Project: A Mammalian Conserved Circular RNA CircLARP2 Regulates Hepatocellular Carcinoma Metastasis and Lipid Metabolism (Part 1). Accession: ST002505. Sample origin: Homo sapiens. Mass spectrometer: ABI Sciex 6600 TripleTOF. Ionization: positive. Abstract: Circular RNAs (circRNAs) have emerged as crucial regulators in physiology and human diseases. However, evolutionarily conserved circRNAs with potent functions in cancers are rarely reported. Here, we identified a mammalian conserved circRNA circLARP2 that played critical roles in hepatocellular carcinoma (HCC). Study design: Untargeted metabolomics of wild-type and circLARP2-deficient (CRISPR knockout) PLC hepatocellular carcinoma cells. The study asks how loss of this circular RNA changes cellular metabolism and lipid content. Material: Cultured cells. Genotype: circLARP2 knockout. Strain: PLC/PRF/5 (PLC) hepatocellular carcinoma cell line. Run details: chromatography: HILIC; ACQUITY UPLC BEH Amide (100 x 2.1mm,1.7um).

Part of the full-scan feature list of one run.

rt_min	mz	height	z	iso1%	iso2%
14.49	848.693	1.4e7	1	55	-
14.49	826.711	3.7e6	1	55	-
14.50	808.701	4.9e6	1	57	-
14.52	646.610	1.4e7	1	46	-
14.52	606.617	7.3e6	1	43	10
14.52	906.730	2.0e6	1	71	25
14.54	836.694	2.3e7	1	54	15
14.54	652.655	9.6e6	1	46	11
14.54	814.714	8.6e6	-	-	-
14.54	852.677	5.3e6	1	56	-
14.54	880.714	4.2e6	1	48	-
14.54	634.647	3.0e6	1	47	-
14.54	946.725	2.1e6	1	58	-
14.54	536.576	1.9e6	1	42	-
14.57	700.598	2.0e6	1	53	18
14.59	684.625	2.1e7	1	49	12
14.59	662.643	9.8e6	1	49	12
14.60	690.636	3.6e6	1	52	12
14.62	668.654	7.7e6	1	48	12
14.67	264.268	1.3e7	1	21	-
14.67	1294.231	1.2e7	1	100	44
14.67	786.636	4.8e6	1	42	-
14.67	646.645	4.6e6	1	44	11
14.69	600.607	2.0e7	1	50	11
14.69	848.694	2.0e7	1	56	20
14.69	808.701	1.0e7	1	50	16
14.69	826.711	7.7e6	1	54	14
14.69	674.579	7.5e6	1	40	14
14.69	250.252	4.5e6	1	23	-
14.69	680.664	3.6e6	-	-	-
14.69	681.688	2.6e6	1	57	-
14.69	588.606	2.3e6	1	36	-
14.69	737.747	2.0e6	1	59	-
14.69	723.732	1.7e6	1	41	-
14.70	1002.780	1.4e7	1	63	23
14.70	660.664	8.4e6	1	46	9
14.70	800.688	5.1e6	1	71	16
14.70	688.622	1.7e6	1	41	-
14.72	1024.762	1.5e7	1	64	22
14.72	984.769	7.8e6	1	68	21
